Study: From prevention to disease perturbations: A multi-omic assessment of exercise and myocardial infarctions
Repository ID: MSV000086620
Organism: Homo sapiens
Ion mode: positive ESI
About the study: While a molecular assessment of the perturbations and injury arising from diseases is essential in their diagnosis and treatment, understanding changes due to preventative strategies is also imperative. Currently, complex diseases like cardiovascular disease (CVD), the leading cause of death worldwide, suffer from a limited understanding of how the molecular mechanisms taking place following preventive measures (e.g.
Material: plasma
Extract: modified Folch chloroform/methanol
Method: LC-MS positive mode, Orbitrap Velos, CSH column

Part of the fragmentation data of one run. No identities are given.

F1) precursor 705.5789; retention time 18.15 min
184.1046(1000) 185.0157(197) 686.5911(130)

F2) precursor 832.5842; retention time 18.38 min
184.0551(1000) 744.0039(41) 772.5712(117) 773.5394(78)

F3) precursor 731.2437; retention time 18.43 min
184.0733(1000) 185.0768(150) 237.0794(262) 238.0801(100)

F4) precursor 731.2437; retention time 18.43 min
184.0448(1000) 185.0487(167) 237.0562(134) 681.1552(784)
682.1553(433) 712.5491(170)

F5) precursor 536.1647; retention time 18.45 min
147.0658(193) 149.0449(329) 221.0846(127) 223.0638(89)
281.0512(1000) 299.0620(418) 326.9662(137) 341.0180(158)
344.9768(106) 359.0287(69) 415.0370(433)

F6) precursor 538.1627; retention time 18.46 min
147.0656(305) 149.0448(525) 149.0622(87) 151.0415(152)
221.0843(144) 223.0667(110) 281.0511(831) 282.0515(419)
283.0483(1000) 299.0616(359) 300.0619(186) 301.0589(390)
326.9653(71) 328.9630(192) 341.0175(96) 342.0184(66)
343.0153(197) 346.9737(138) 361.0258(88) 415.0359(102)
416.0370(138) 417.0347(717)

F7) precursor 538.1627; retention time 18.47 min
281.0934(121) 282.0567(88) 283.0552(111) 504.1773(160)
505.0914(409) 519.6170(58) 520.2559(439) 521.1219(1000)

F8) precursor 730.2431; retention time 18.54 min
184.0577(635) 237.0347(127) 681.1371(1000) 711.5546(75)

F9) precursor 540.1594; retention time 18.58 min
147.0657(226) 149.0446(391) 149.0621(152) 151.0414(298)
223.0798(97) 281.0512(303) 282.0511(304) 283.0482(1000)
284.0485(328) 285.0453(387) 300.0611(109) 301.0591(422)
302.0590(158) 303.0558(185) 328.9625(111) 330.9613(92)
343.0154(123) 345.0148(95) 346.9721(90) 417.0344(219)
418.0340(174) 419.0323(542)

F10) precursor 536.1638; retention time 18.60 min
147.0657(201) 149.0448(352) 221.0843(127) 223.0637(87)
281.0511(1000) 299.0618(431) 326.9659(144) 341.0176(156)
344.9766(110) 359.0288(69) 415.0368(447)

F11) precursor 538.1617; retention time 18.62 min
147.0655(365) 149.0448(596) 149.0621(88) 150.0436(93)
151.0414(161) 221.0839(144) 223.0652(106) 281.0510(917)
282.0511(418) 283.0482(1000) 299.0616(380) 300.0619(149)
301.0589(449) 326.9646(103) 328.9630(230) 343.0157(227)
344.9769(77) 346.9736(150) 361.0264(86) 415.0348(100)
416.0373(106) 417.0348(597)

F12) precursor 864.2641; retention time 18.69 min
146.9824(48) 147.0656(89) 149.0448(157) 207.0328(49)
221.0843(58) 223.0634(136) 225.0435(65) 237.0793(620)
266.9992(249) 281.0509(502) 285.0096(252) 299.0620(122)
341.0173(523) 355.0698(1000) 359.0293(250) 415.0357(66)
429.0908(78) 598.4884(46) 599.4886(53) 681.3955(86)

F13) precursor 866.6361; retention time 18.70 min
281.0227(61) 355.0590(349) 356.0316(228) 357.0603(285)
371.0388(64) 373.1137(65) 429.0862(65) 430.1160(55)
431.0742(105) 445.1561(77) 446.2397(46) 447.1185(92)
503.1951(58) 504.1306(82) 505.1101(124) 521.1849(50)
578.2049(50) 579.1543(99) 815.6892(64) 817.0804(1000)
830.4893(50) 831.2877(229)

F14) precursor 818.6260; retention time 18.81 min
184.0468(1000) 635.5856(58) 759.6920(182) 760.7111(588)
780.5834(552) 781.6879(102)

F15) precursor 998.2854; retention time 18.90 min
147.0658(81) 149.0448(145) 207.0324(82) 221.0839(91)
223.0636(119) 225.0430(128) 266.9990(283) 281.0512(471)
285.0096(317) 299.0616(211) 324.9877(41) 341.0176(620)
355.0701(1000) 359.0288(272) 371.1006(41) 415.0367(66)
429.0880(123)

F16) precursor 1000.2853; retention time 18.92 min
281.0522(194) 282.0804(76) 283.0007(73) 341.0696(109)
355.0240(331) 356.0789(158) 357.1483(170) 371.1453(211)
372.1039(84) 373.1067(73) 429.1078(443) 430.0936(288)
431.0883(345) 445.1279(128) 446.1713(99) 447.1760(64)
503.0750(354) 504.1114(226) 505.1033(347) 963.7447(85)
964.4768(329) 965.2978(1000)

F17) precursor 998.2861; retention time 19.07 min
120.0862(61) 149.0451(120) 184.0724(118) 214.0892(268)
225.0418(82) 266.9994(277) 274.0561(59) 281.0512(417)
285.0094(328) 299.0625(214) 306.8115(70) 341.0177(606)
355.0699(1000) 359.0294(240) 393.9974(58) 415.0358(86)
429.0869(81) 590.8936(61) 608.9086(66) 656.6461(69)
749.8536(79) 768.3955(67)

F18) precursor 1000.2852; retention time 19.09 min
281.1060(189) 282.0631(107) 341.1050(114) 342.0690(122)
343.0648(94) 355.0509(462) 356.0906(196) 357.1302(160)
371.2016(229) 372.2240(115) 429.1668(497) 430.0755(375)
431.0833(320) 445.1943(125) 447.1465(140) 503.1292(406)
504.1601(338) 505.1902(416) 519.3489(115) 963.5317(178)
964.6763(370) 965.3635(1000)

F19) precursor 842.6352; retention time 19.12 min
146.9816(396) 184.0735(306) 502.3308(54) 513.2373(41)
637.5189(186) 659.5001(1000) 783.4929(116)

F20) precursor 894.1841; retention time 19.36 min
771.1423(276) 786.2497(51) 787.1215(467) 808.6269(202)
845.1690(167) 859.2944(188) 861.0663(73) 875.9665(94)
877.0897(1000) 877.8701(47)

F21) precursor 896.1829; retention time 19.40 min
773.1048(346) 787.3215(42) 788.3756(81) 789.1357(367)
836.6393(94) 837.5450(57) 847.1711(92) 861.2243(132)
863.1066(65) 877.6134(89) 879.0247(1000)

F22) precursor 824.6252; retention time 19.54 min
184.0725(174) 185.0794(55) 641.5383(95) 764.6873(211)
765.5200(1000) 766.5371(193) 788.6323(123) 789.6619(84)
806.6119(106) 807.5794(78)

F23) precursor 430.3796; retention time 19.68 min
136.0565(51) 163.1529(74) 164.1032(561) 165.0910(1000)
166.0677(99) 191.1503(50) 205.1147(628) 219.1300(68)
342.0327(54) 387.3593(172) 401.3874(81) 402.3678(47)
411.3707(86) 412.3889(63)

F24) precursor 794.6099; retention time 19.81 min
184.0728(815) 611.5847(190) 735.5518(1000) 736.5003(127)

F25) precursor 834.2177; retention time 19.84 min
146.9818(688) 184.0734(366) 628.5385(276) 649.5151(117)
650.5197(1000) 651.5190(75) 774.5108(186)

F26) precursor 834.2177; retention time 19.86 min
184.0250(71) 650.4929(127) 651.4728(51) 773.5497(83)
774.5360(1000) 775.4831(252) 817.0085(68)

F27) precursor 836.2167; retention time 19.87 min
184.0170(1000) 185.1531(58) 548.5383(44) 651.5051(42)
652.5323(100) 653.6468(66) 699.0727(69) 713.1158(83)
729.1561(74) 775.4898(127) 776.5582(696) 777.5040(276)
787.0496(115) 801.0196(69) 803.2178(78) 818.4844(173)
819.2143(479)

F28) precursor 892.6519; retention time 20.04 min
550.5468(46) 832.6438(67) 833.5870(148) 834.6719(1000)
874.7910(77)

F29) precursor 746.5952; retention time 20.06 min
184.0945(1000) 184.9721(165) 703.4579(170)

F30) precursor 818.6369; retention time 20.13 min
184.0300(224) 758.5399(160) 759.5667(424) 760.6332(1000)

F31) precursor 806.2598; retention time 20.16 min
184.0733(154) 237.0793(1000) 238.0798(261) 239.0759(271)
311.0974(59)

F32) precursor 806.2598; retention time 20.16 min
237.0509(119) 238.0601(41) 238.9939(46) 756.3320(117)
757.2081(1000)

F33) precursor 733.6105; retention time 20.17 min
184.0266(1000) 185.0150(180) 714.5814(135)

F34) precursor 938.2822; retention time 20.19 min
147.0651(81) 149.0447(154) 207.0323(99) 221.0842(109)
223.0635(122) 225.0428(123) 237.0791(771) 266.9989(307)
281.0508(448) 285.0095(325) 299.0618(179) 341.0174(683)
355.0698(1000) 359.0286(264) 415.0358(51) 429.0893(80)

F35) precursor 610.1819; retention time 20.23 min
147.0659(81) 149.0451(147) 221.0847(387) 222.0852(43)
239.0954(74) 266.9995(177) 281.0516(266) 282.0519(42)
285.0100(194) 299.0622(110) 355.0705(1000) 356.0707(222)
400.9854(177) 401.9858(43) 415.0374(106)

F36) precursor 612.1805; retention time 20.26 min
147.0655(103) 149.0447(188) 221.0843(362) 222.0848(105)
223.0808(164) 239.0948(74) 266.9989(154) 268.9959(110)
281.0510(183) 282.0512(99) 283.0483(159) 285.0094(155)
286.0093(65) 287.0067(108) 299.0615(70) 301.0588(64)
355.0700(612) 356.0704(391) 357.0675(1000) 400.9842(63)
402.9825(192) 417.0346(129)

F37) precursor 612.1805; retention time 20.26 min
221.0544(49) 281.0182(47) 355.0872(617) 356.0913(396)
357.0162(1000) 373.0246(54) 579.0822(102) 595.1269(54)

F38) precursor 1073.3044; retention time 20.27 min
281.1329(150) 281.9630(72) 298.9260(178) 324.9920(54)
343.9377(128) 355.1551(362) 355.9264(367) 357.0738(191)
371.1570(184) 372.1663(110) 429.2624(208) 430.1999(136)
431.0245(166) 445.0704(52) 498.2958(707) 503.3133(180)
505.3748(49) 570.7430(58) 578.2465(66) 669.3408(167)
964.7375(339) 1039.1576(1000)

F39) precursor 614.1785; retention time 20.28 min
149.0448(167) 151.0416(85) 221.0842(258) 222.0846(140)
223.0810(302) 268.9962(166) 281.0512(115) 282.0510(85)
283.0481(249) 284.0476(79) 287.0067(156) 301.0589(102)
355.0702(210) 356.0705(262) 357.0675(1000) 358.0677(490)
359.0654(628) 402.9818(130) 403.9813(82) 404.9802(169)
417.0344(94) 419.0324(97)

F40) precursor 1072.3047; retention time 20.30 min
251.1017(50) 267.2497(83) 281.1027(160) 340.9556(103)
355.0721(291) 371.0928(64) 429.1671(246) 445.2852(42)
498.1958(107) 502.9126(169) 519.1879(85) 876.2985(73)
1035.4225(67) 1036.0720(62) 1037.1067(1000)

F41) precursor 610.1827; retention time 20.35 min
147.0656(67) 149.0448(121) 221.0843(339) 239.0949(63)
266.9990(159) 281.0511(242) 285.0096(165) 299.0618(94)
355.0700(1000) 400.9846(170) 415.0367(106)

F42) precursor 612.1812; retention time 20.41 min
147.0655(104) 149.0448(203) 221.0841(454) 222.0849(117)
223.0807(189) 239.0947(91) 266.9987(188) 268.9957(152)
281.0508(226) 282.0512(93) 283.0481(189) 285.0095(206)
286.0094(82) 287.0065(156) 299.0616(94) 301.0596(73)
355.0699(588) 356.0701(381) 357.0673(1000) 400.9834(81)
402.9827(235) 417.0346(108)

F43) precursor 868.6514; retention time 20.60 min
146.9817(1000) 217.8539(216) 225.2331(183) 256.7156(228)
294.2907(214) 295.2789(207) 349.4218(233) 422.1771(212)
430.7684(250) 439.7264(228) 499.5223(217) 499.7943(216)
502.3290(606) 506.3596(440) 507.0949(218) 612.9451(243)
625.5131(997) 631.6575(225) 749.4972(275) 808.5911(310)
809.5621(394) 833.0909(208)

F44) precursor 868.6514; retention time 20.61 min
502.3336(65) 506.3649(40) 808.6058(404) 809.5399(292)
810.6308(1000) 832.5671(45) 868.6533(320)

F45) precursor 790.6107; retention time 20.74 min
184.0734(1000) 185.0769(407) 186.0776(425) 187.0811(92)

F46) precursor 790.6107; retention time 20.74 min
184.0585(1000) 185.0355(463) 186.0370(427) 187.0910(113)

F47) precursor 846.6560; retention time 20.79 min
184.0099(426) 663.6123(91) 758.1328(43) 786.6359(48)
787.5469(474) 788.5827(529) 808.6000(1000) 809.5699(219)

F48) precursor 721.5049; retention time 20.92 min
184.0376(1000) 185.0437(138) 186.1447(56) 575.5809(105)
596.6176(103) 597.6384(276) 598.5779(46) 663.4680(57)

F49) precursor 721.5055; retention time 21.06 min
184.0734(1000) 185.0769(287) 186.0777(196)

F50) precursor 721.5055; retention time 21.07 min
184.0467(1000) 185.0500(317) 186.0899(152) 480.3869(50)
597.6036(66) 721.5078(116)

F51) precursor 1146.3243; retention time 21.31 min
250.9315(45) 267.1442(71) 281.0117(122) 282.0095(84)
341.0460(130) 355.1202(421) 356.0994(135) 371.1797(122)
429.1635(358) 430.1522(193) 503.0931(94) 519.2709(54)
766.4503(96) 873.3729(46) 984.9217(46) 989.5088(140)
1062.3805(76) 1096.2531(99) 1110.6567(122) 1111.7527(698)
1112.4589(1000) 1129.4727(47)

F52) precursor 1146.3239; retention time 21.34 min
267.0597(162) 281.1360(151) 299.2326(71) 341.0322(114)
355.1196(690) 371.1852(62) 429.1591(614) 503.0056(232)
519.0498(143) 577.2605(94) 667.2084(101) 815.3067(92)
873.2436(96) 1085.9736(60) 1088.8336(61) 1109.8445(222)
1110.6426(209) 1111.3351(1000) 1118.3873(42) 1127.7278(41)

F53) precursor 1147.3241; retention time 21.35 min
267.0563(86) 282.0177(155) 343.2546(138) 355.0224(309)
356.1159(278) 357.1261(289) 372.1463(187) 373.2563(203)
429.1067(270) 430.2178(200) 431.2192(394) 432.1153(184)
504.1594(131) 505.0260(109) 521.2496(86) 579.8692(270)
728.5216(89) 801.6007(83) 1112.7789(396) 1113.6683(516)
1114.3417(1000) 1131.8636(121)

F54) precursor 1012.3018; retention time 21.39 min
147.0653(92) 149.0449(184) 207.0320(104) 221.0845(129)
223.0635(113) 225.0430(125) 237.0792(710) 266.9989(337)
281.0510(542) 285.0096(362) 299.0613(200) 326.9658(44)
341.0174(708) 355.0699(1000) 359.0284(325) 415.0346(57)
429.0900(122)

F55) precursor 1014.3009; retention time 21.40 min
147.0654(167) 149.0447(263) 221.0841(151) 223.0638(158)
225.0428(178) 237.0791(931) 238.0794(191) 239.0759(132)
266.9987(409) 281.0509(565) 282.0515(189) 283.0483(166)
285.0096(413) 299.0613(262) 341.0172(631) 342.0174(240)
343.0149(252) 355.0699(1000) 356.0702(418) 357.0670(420)
359.0283(297) 361.0254(145)

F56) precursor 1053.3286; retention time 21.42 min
621.6588(59) 735.5916(59) 770.7707(76) 809.2162(79)
820.5800(122) 869.8141(81) 870.7159(76) 895.1111(120)
901.8007(68) 902.5341(53) 913.6726(163) 955.5970(49)
965.2228(225) 967.8066(57) 968.4697(67) 970.8498(149)
984.7718(87) 993.7518(184) 1002.8582(55) 1034.1740(63)
1035.7145(248) 1053.3236(1000)

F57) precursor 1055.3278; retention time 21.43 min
307.2574(292) 504.3619(335) 745.2902(279) 768.7070(631)
770.7357(764) 777.7891(390) 793.8092(227) 834.6320(731)
857.4796(419) 893.0083(479) 893.7231(578) 904.6375(455)
988.8040(217) 995.9437(172) 997.7993(1000) 1039.2087(324)

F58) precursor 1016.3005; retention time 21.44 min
281.0435(132) 281.9935(96) 283.0199(163) 343.0557(79)
355.0383(200) 356.0920(140) 357.0119(206) 429.0223(255)
430.0621(216) 431.0657(360) 432.0264(192) 433.0916(127)
447.1709(82) 503.0615(159) 504.0926(225) 505.0749(418)
506.0552(191) 507.1048(122) 966.1569(316) 967.1573(1000)
980.2051(78) 981.2690(273)

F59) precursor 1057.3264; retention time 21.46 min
704.4136(401) 705.5945(297) 719.4359(329) 752.8332(317)
755.0908(900) 793.7798(458) 796.4838(449) 823.6039(575)
843.7646(252) 844.6074(579) 869.4750(383) 876.3704(1000)
893.0303(262) 895.8765(282) 954.6058(266) 975.6777(349)
997.7715(452) 999.6227(252) 1013.6741(525) 1014.7082(504)
1039.0464(732) 1041.0225(327)

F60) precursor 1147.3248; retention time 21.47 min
357.1594(181) 431.2579(262) 446.1681(204) 447.0961(180)
652.2756(130) 768.6545(140) 794.6305(134) 799.4567(183)
814.6268(307) 818.7540(314) 822.6793(185) 840.4103(269)
910.5296(148) 960.5726(207) 1009.3192(188) 1016.5802(284)
1032.0684(186) 1076.9547(267) 1090.4384(291) 1097.3943(286)
1112.7332(626) 1113.3636(1000)

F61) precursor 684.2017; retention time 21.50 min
147.0653(139) 149.0449(205) 207.0323(108) 221.0843(324)
223.0630(62) 225.0433(218) 239.0963(104) 267.0002(134)
281.0516(207) 285.0095(142) 299.0585(78) 324.9818(43)
341.0178(1000) 355.0695(410) 359.0291(441) 400.9851(149)
417.3549(43) 429.0880(291) 541.4871(45) 594.9265(59)

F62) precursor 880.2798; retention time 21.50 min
163.0604(51) 237.0791(1000) 238.0798(258) 239.0758(217)
311.0978(55)

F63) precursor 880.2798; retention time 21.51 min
237.0564(136) 238.0631(40) 830.3516(248) 831.2326(1000)
